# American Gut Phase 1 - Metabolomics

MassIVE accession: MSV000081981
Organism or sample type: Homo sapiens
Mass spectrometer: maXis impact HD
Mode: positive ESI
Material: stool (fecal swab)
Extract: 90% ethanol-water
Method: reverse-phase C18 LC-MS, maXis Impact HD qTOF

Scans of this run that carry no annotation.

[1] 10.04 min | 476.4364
{80.9459, 34}
{89.0544, 37}
{124.9382, 32}
{176.9963, 25}
{199.1337, 48}
{200.1435, 68}
{251.2502, 44}
{348.2601, 34}
{389.9885, 48}
{421.1868, 27}
{423.2166, 42}
{427.2625, 28}
{432.9603, 32}
{435.3666, 23}
{473.1959, 32}
{473.3046, 62}
{474.2989, 100}

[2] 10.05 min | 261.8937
{128.9598, 31}
{178.1348, 64}
{210.8835, 100}
{212.8577, 48}
{217.1537, 67}
{251.7589, 46}
{260.1080, 46}
{260.1677, 33}

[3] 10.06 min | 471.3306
{186.8875, 6}
{210.1134, 10}
{403.9611, 7}
{415.0115, 6}
{423.3331, 8}
{424.3380, 5}
{453.3504, 14}
{468.4083, 6}
{469.1924, 5}
{469.3195, 7}
{471.3270, 100}

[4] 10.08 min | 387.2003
{138.1092, 5}
{228.0219, 4}
{313.1829, 3}
{335.2608, 4}
{339.3383, 4}
{341.2007, 15}
{344.9772, 7}
{385.2556, 14}
{385.2964, 19}
{387.1975, 100}

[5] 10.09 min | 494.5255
{87.0379, 5}
{98.9807, 13}
{143.1069, 9}
{158.9622, 5}
{203.1094, 6}
{261.1781, 8}
{336.7305, 10}
{352.3570, 8}
{354.8012, 10}
{375.2543, 5}
{427.2841, 6}
{435.3612, 10}
{450.0329, 8}
{451.2195, 5}
{452.4146, 5}
{453.3314, 7}
{453.4278, 13}
{457.3416, 9}
{474.8621, 8}
{489.8331, 6}
{492.5074, 5}
{492.5488, 5}
{494.5307, 100}

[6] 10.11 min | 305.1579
{183.1714, 11}
{211.8684, 6}
{262.8617, 6}
{305.1578, 100}

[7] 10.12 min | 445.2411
{218.0549, 3}
{310.2052, 6}
{341.1902, 8}
{399.2446, 11}
{443.1967, 4}
{443.2304, 5}
{443.2946, 28}
{443.3449, 4}
{445.2407, 100}

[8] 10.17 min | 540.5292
{81.0710, 43}
{83.0858, 16}
{200.8628, 19}
{212.1338, 17}
{214.1572, 11}
{256.2704, 24}
{263.1782, 14}
{266.2840, 46}
{270.2464, 15}
{270.2806, 14}
{280.2149, 18}
{281.2866, 13}
{282.2802, 62}
{284.2947, 100}
{285.2874, 12}
{286.2926, 19}
{298.2723, 15}
{299.3073, 10}
{347.2680, 16}
{356.0618, 14}
{423.6863, 16}
{428.7734, 14}
{479.2462, 16}
{513.7936, 14}
{515.0291, 14}
{522.5306, 46}
{523.5182, 10}
{524.5181, 10}
{524.5558, 21}
{537.2457, 12}
{538.2438, 10}
{538.4269, 11}
{538.5364, 19}
{538.9914, 20}

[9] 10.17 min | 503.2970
{119.9583, 35}
{121.0302, 35}
{148.0306, 30}
{156.9469, 31}
{168.0728, 31}
{251.0401, 28}
{311.2938, 40}
{314.9508, 33}
{325.1018, 22}
{412.2918, 20}
{427.1475, 19}
{457.2812, 76}
{458.3314, 100}
{472.1681, 26}
{485.3510, 22}
{500.3479, 47}
{500.5344, 31}
{501.2134, 46}
{501.3267, 25}

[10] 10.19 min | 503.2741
{146.9903, 47}
{166.0640, 30}
{172.1147, 74}
{214.0177, 45}
{260.1608, 74}
{295.0647, 53}
{316.6932, 100}
{349.1953, 32}
{366.0718, 53}
{412.8167, 62}
{421.1289, 43}
{457.2574, 38}
{457.2921, 66}
{501.1067, 40}
{501.3083, 55}
{501.3708, 55}
{501.4862, 47}

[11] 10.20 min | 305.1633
{212.2391, 56}
{243.0552, 66}
{263.1285, 94}
{301.0697, 100}
{303.1587, 62}

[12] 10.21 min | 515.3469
{139.0758, 51}
{275.2402, 36}
{285.1792, 34}
{293.1747, 43}
{301.3007, 66}
{346.3425, 30}
{387.2766, 36}
{389.0304, 39}
{433.1795, 33}
{457.3441, 26}
{497.3117, 28}
{506.3193, 66}
{507.8049, 31}
{512.5148, 38}
{512.8492, 48}
{513.0240, 56}
{513.3342, 34}
{513.3748, 70}
{513.5039, 39}
{513.5371, 100}

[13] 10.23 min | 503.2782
{82.9468, 6}
{106.0186, 4}
{129.0511, 4}
{175.1277, 5}
{191.9005, 7}
{235.0468, 5}
{297.0774, 7}
{311.2956, 14}
{317.2030, 9}
{335.2157, 4}
{353.2211, 6}
{445.3099, 4}
{454.0045, 3}
{456.3653, 4}
{457.2760, 7}
{459.9703, 4}
{500.2844, 6}
{501.1220, 3}
{501.3383, 14}
{503.2798, 100}

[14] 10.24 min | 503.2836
{113.0546, 4}
{219.1219, 2}
{233.1700, 3}
{256.1542, 3}
{357.1874, 3}
{380.2057, 2}
{385.1163, 2}
{399.2321, 3}
{412.2827, 7}
{439.2137, 2}
{445.2471, 3}
{457.2804, 13}
{458.2301, 3}
{458.2757, 4}
{486.9171, 5}
{500.3904, 2}
{501.3466, 15}
{503.2871, 100}

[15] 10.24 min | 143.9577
{98.0922, 6}
{101.0227, 6}
{102.9523, 6}
{116.9739, 15}
{117.9822, 11}
{119.9714, 4}
{121.9646, 100}
{127.9653, 4}
{131.9590, 7}

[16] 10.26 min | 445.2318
{118.0760, 70}
{140.9486, 37}
{203.1780, 25}
{248.0957, 32}
{252.8779, 26}
{283.1467, 22}
{298.1551, 30}
{307.2426, 38}
{357.1977, 41}
{387.2960, 42}
{399.2354, 30}
{400.2372, 24}
{442.4436, 26}
{443.1592, 22}
{443.3153, 100}

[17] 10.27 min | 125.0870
{83.0596, 46}
{116.9696, 24}
{117.9709, 22}
{125.0871, 100}

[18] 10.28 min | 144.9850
{100.1109, 5}
{103.9475, 3}
{117.9793, 3}
{121.9645, 100}
{122.0250, 4}
{123.9638, 3}
{131.9630, 15}
{144.9820, 26}

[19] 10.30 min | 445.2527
{334.2856, 51}
{341.1987, 34}
{362.3357, 51}
{371.2419, 49}
{383.9819, 35}
{399.2352, 86}
{404.9625, 35}
{439.2753, 25}
{442.2408, 31}
{442.3317, 72}
{442.4297, 45}
{443.2012, 28}
{443.2979, 52}
{443.3352, 100}
{443.4738, 26}

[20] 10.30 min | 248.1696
{80.9453, 9}
{82.9446, 5}
{108.0576, 7}
{124.0468, 10}
{124.0859, 100}
{125.0882, 12}
{126.0215, 4}
{148.0896, 12}
{149.0784, 5}
{165.1162, 7}
{189.1135, 16}
{206.1351, 5}

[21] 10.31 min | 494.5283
{81.0707, 5}
{139.0720, 5}
{173.0415, 4}
{173.8664, 6}
{175.1459, 5}
{205.0384, 4}
{207.1597, 5}
{218.8689, 5}
{233.1338, 4}
{242.2437, 4}
{257.2733, 4}
{269.1443, 5}
{269.8204, 5}
{280.2612, 7}
{318.7870, 4}
{337.8096, 6}
{366.9570, 5}
{414.6759, 3}
{416.4636, 4}
{423.2352, 5}
{425.9735, 8}
{437.2318, 5}
{453.3395, 4}
{454.9766, 4}
{455.0049, 6}
{455.2083, 4}
{469.7694, 5}
{471.7822, 3}
{477.4254, 7}
{489.7968, 6}
{491.2742, 5}
{492.5111, 7}
{492.5565, 5}
{494.5289, 100}

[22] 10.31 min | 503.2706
{135.9909, 35}
{193.1160, 43}
{295.0602, 33}
{311.2939, 53}
{317.7009, 69}
{322.9855, 31}
{352.8065, 24}
{383.1230, 28}
{427.2596, 21}
{457.2755, 100}
{458.2540, 28}
{458.2806, 28}
{459.2796, 47}
{460.3858, 40}
{497.8618, 33}
{500.3457, 32}
{500.3755, 27}
{501.0047, 25}
{501.1598, 27}
{501.1916, 23}
{501.3424, 24}
{501.3886, 47}
{501.4639, 24}

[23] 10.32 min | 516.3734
{157.0808, 46}
{190.8987, 91}
{221.1544, 77}
{237.1456, 49}
{284.2728, 97}
{392.1859, 49}
{447.3481, 100}
{469.3541, 80}
{495.8375, 66}
{497.0397, 71}
{497.3308, 54}
{512.3635, 71}
{512.4460, 66}
{514.5520, 83}

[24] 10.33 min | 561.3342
{153.9798, 7}
{203.1267, 8}
{224.1043, 5}
{282.2848, 7}
{300.2389, 5}
{301.1422, 5}
{311.2882, 5}
{334.1366, 4}
{344.2951, 6}
{359.2067, 4}
{382.3156, 9}
{393.2173, 6}
{445.1666, 6}
{447.7560, 6}
{478.9706, 5}
{501.3957, 5}
{513.3150, 6}
{515.3182, 13}
{518.3318, 5}
{520.8837, 6}
{533.3325, 6}
{558.3515, 10}
{558.4034, 4}
{558.5504, 7}
{558.9667, 4}
{559.2266, 7}
{559.3114, 14}
{559.3815, 100}
{559.5086, 30}

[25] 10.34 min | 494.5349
{116.1098, 5}
{118.0942, 7}
{203.1202, 5}
{208.8843, 6}
{221.1383, 4}
{242.2491, 8}
{261.1428, 6}
{308.8068, 4}
{318.2407, 4}
{336.8069, 6}
{399.8136, 5}
{414.2991, 4}
{450.9831, 4}
{452.3546, 7}
{453.3270, 6}
{457.3454, 9}
{461.3685, 4}
{487.4897, 4}
{489.8134, 10}
{491.4396, 8}
{491.5409, 5}
{492.4196, 5}
{492.4556, 4}
{492.5173, 4}
{492.5513, 7}
{494.5276, 100}

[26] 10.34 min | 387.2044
{175.0351, 4}
{279.8228, 7}
{323.0326, 3}
{341.1895, 12}
{341.2168, 6}
{385.2509, 17}
{385.2772, 18}
{387.2010, 100}

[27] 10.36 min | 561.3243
{90.9778, 4}
{167.0667, 5}
{184.0727, 5}
{226.9485, 4}
{230.0717, 4}
{249.9379, 4}
{259.2039, 4}
{282.2805, 8}
{310.3083, 3}
{347.2495, 3}
{352.3020, 3}
{369.9948, 4}
{394.2967, 4}
{410.3656, 6}
{436.3966, 6}
{443.2420, 5}
{458.2600, 3}
{459.6756, 3}
{502.1713, 3}
{515.3137, 17}
{540.5323, 5}
{558.1557, 3}
{558.3929, 3}
{559.0040, 6}
{559.3788, 94}
{559.5146, 26}
{559.6008, 7}
{561.3235, 100}

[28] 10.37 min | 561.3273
{163.0305, 5}
{190.9019, 5}
{227.1780, 5}
{245.1421, 5}
{282.2823, 3}
{306.2733, 3}
{310.3163, 4}
{311.2886, 4}
{327.3062, 7}
{330.8364, 4}
{365.3217, 3}
{411.2620, 6}
{418.9344, 6}
{489.4385, 4}
{511.9698, 6}
{515.3244, 14}
{516.3201, 16}
{557.3086, 8}
{558.3099, 5}
{559.3771, 72}
{559.5212, 28}
{561.3209, 100}

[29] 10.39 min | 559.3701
{87.0427, 85}
{89.0484, 30}
{203.1319, 100}
{222.9711, 33}
{261.1678, 27}
{269.9923, 30}
{283.2619, 32}
{311.2894, 48}
{315.1347, 30}
{333.0109, 22}
{338.2981, 25}
{400.0905, 22}
{414.0748, 22}
{415.2768, 19}
{439.2259, 24}
{457.2599, 19}
{515.3227, 20}
{527.5319, 19}
{554.8607, 17}
{556.3138, 28}
{556.3706, 93}
{556.5102, 27}
{556.5582, 20}
{557.3956, 43}
{557.4574, 19}
{557.5125, 22}
{557.5485, 21}
{557.7681, 22}

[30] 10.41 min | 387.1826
{151.0562, 19}
{177.1074, 17}
{246.1116, 17}
{293.8434, 34}
{341.1897, 40}
{367.3396, 13}
{371.2197, 30}
{385.1921, 27}
{385.2546, 100}
